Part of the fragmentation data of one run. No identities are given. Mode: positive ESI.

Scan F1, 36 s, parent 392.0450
210.1401 ... 7%
211.1299 ... 4%
302.1891 ... 16%
376.2586 ... 100%
376.2744 ... 20%
379.0955 ... 9%

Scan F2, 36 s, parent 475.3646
100.1140 ... 12%
256.9643 ... 3%
275.1783 ... 2%
302.1798 ... 2%
376.2594 ... 84%
377.2644 ... 4%
386.3199 ... 3%
415.2071 ... 31%
433.2115 ... 4%
434.1736 ... 9%
475.3617 ... 100%

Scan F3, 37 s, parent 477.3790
101.0699 ... 4%
101.1076 ... 10%
102.0892 ... 1%
102.1290 ... 44%
195.0338 ... 11%
313.0624 ... 2%
331.0467 ... 2%
376.2560 ... 55%
377.2681 ... 11%
417.1649 ... 6%
477.3791 ... 100%

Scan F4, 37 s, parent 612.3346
116.9668 ... 7%
134.9796 ... 1%
195.0379 ... 45%
219.1747 ... 4%
237.0825 ... 100%
237.1140 ... 3%
356.0736 ... 3%
376.2584 ... 9%
383.9793 ... 3%
612.3270 ... 31%

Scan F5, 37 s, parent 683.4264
308.1759 ... 100%
308.2131 ... 6%
398.2297 ... 2%
683.4334 ... 7%

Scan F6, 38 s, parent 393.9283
209.1283 ... 4%
218.1287 ... 1%
275.1759 ... 4%
292.2029 ... 5%
293.1871 ... 5%
302.1866 ... 10%
358.2501 ... 2%
375.0712 ... 2%
376.2594 ... 100%
377.2624 ... 10%

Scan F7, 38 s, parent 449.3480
74.0990 ... 5%
116.9679 ... 1%
255.0079 ... 6%
358.0315 ... 7%
376.2617 ... 36%
386.1190 ... 10%
431.1734 ... 5%
431.2085 ... 24%
431.2480 ... 3%
431.2671 ... 5%
431.3101 ... 12%
432.1822 ... 8%
449.3451 ... 100%

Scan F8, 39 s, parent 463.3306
88.0762 ... 6%
195.0381 ... 16%
275.0053 ... 9%
315.2365 ... 6%
342.0172 ... 6%
345.1805 ... 5%
376.2580 ... 100%
384.9678 ... 20%
403.0862 ... 5%
403.1868 ... 7%
407.1075 ... 16%
444.9852 ... 33%
445.3297 ... 4%
463.3265 ... 86%

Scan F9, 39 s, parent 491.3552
115.0861 ... 4%
317.1014 ... 4%
323.1688 ... 1%
327.0334 ... 3%
368.9981 ... 5%
376.2643 ... 3%
377.2713 ... 5%
395.2296 ... 37%
413.2243 ... 3%
413.2412 ... 7%
431.2448 ... 100%
449.2603 ... 9%
473.1270 ... 21%

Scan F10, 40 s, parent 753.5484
376.2586 ... 60%
377.0596 ... 1%
377.2616 ... 100%
378.2654 ... 59%

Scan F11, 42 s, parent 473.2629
59.0645 ... 23%
116.9692 ... 3%
195.0372 ... 13%
237.0823 ... 2%
265.0409 ... 2%
266.9483 ... 2%
279.0938 ... 8%
390.9801 ... 2%
394.9577 ... 2%
409.1799 ... 2%
432.1807 ... 7%
432.2479 ... 7%
456.3640 ... 3%
473.2642 ... 100%

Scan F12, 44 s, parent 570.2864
116.9689 ... 16%
134.9787 ... 3%
152.9892 ... 2%
195.0363 ... 100%
376.2609 ... 3%
570.2880 ... 81%

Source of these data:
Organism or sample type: Homo sapiens
Study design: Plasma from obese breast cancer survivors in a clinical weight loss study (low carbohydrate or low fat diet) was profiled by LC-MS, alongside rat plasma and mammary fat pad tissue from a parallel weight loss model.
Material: plasma
Method: QTOF positive mode
Data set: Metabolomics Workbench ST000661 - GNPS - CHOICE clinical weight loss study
